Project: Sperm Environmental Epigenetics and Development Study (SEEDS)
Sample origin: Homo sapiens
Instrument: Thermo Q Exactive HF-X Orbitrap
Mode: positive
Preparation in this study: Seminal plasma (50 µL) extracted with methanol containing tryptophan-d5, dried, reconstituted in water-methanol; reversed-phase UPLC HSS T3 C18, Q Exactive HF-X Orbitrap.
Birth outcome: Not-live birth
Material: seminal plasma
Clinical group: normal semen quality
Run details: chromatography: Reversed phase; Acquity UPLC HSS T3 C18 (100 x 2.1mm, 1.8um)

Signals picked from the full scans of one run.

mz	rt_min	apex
274.201	7.54	1.9e6
781.655	7.54	1.5e6
521.272	7.54	1.0e6
903.061	7.56	2.5e6
752.551	7.56	2.4e6
753.052	7.56	1.6e6
752.384	7.56	1.4e6
902.660	7.56	1.1e6
118.979	7.59	1.2e7
134.996	7.59	8.6e6
752.718	7.59	3.3e6
903.262	7.59	3.0e6
902.860	7.59	2.9e6
310.188	7.59	2.5e6
833.747	7.59	2.1e6
833.914	7.59	2.0e6
903.462	7.59	1.8e6
741.380	7.61	2.1e7
740.779	7.61	1.5e7
741.581	7.61	1.3e7
754.991	7.61	1.1e7
754.791	7.61	9.8e6
925.973	7.61	8.0e6
926.224	7.61	7.8e6
755.192	7.61	7.0e6
754.590	7.61	4.9e6
755.392	7.61	4.7e6
624.721	7.61	2.9e6
606.308	7.61	2.3e6
943.488	7.61	2.0e6
629.160	7.61	1.8e6
606.558	7.61	1.4e6
438.285	7.61	1.2e6
598.575	7.61	1.0e6
394.259	7.64	1.6e7
749.985	7.64	7.0e6
749.785	7.64	6.9e6
750.186	7.64	5.2e6
750.386	7.64	3.2e6
757.392	7.64	1.4e6
482.275	7.67	1.1e7
311.196	7.67	5.8e6
757.191	7.67	1.1e6
757.592	7.67	8.4e5
396.274	7.69	1.5e7
197.078	7.69	4.2e6
899.459	7.72	7.1e6
899.660	7.72	6.4e6
899.259	7.72	6.2e6
899.861	7.72	4.7e6
749.717	7.72	3.6e6
749.550	7.72	3.5e6
900.061	7.72	1.9e6
777.146	7.75	5.5e6
777.396	7.75	3.1e6
598.323	7.75	9.5e5
671.105	7.75	7.7e5
527.344	7.77	6.8e6
499.338	7.77	5.6e6
422.253	7.77	5.4e6
639.578	7.77	3.4e6
699.892	7.77	2.6e6
648.063	7.77	1.8e6
481.327	7.77	1.6e6
470.265	7.77	1.1e6
705.861	7.77	7.7e5
274.201	7.80	1.3e7
901.043	7.80	3.0e6
901.443	7.80	1.6e6
900.842	7.80	1.4e6
163.977	7.85	2.0e7
765.637	7.85	6.1e6
765.387	7.85	4.0e6
213.110	7.85	1.5e6
553.944	7.85	1.1e6
411.235	7.88	6.1e6
479.275	7.91	5.7e6
657.584	7.91	5.4e6
340.187	7.91	1.1e6
908.465	7.91	9.6e5
420.274	7.93	2.2e6
757.055	7.93	1.0e6
908.064	7.93	7.5e5
118.123	7.96	1.8e7
134.996	7.96	8.6e6
634.579	7.96	4.1e6
634.328	7.96	2.6e6
386.695	7.96	2.4e6
149.010	7.96	1.5e6
286.201	7.96	1.1e6
847.234	7.96	9.3e5
560.316	7.96	8.8e5
163.977	7.99	2.1e7
196.003	7.99	1.6e7
132.958	7.99	1.2e7
438.249	7.99	5.3e6
328.189	7.99	4.4e6
699.892	7.99	3.4e6
699.641	7.99	2.0e6
758.583	7.99	1.1e6
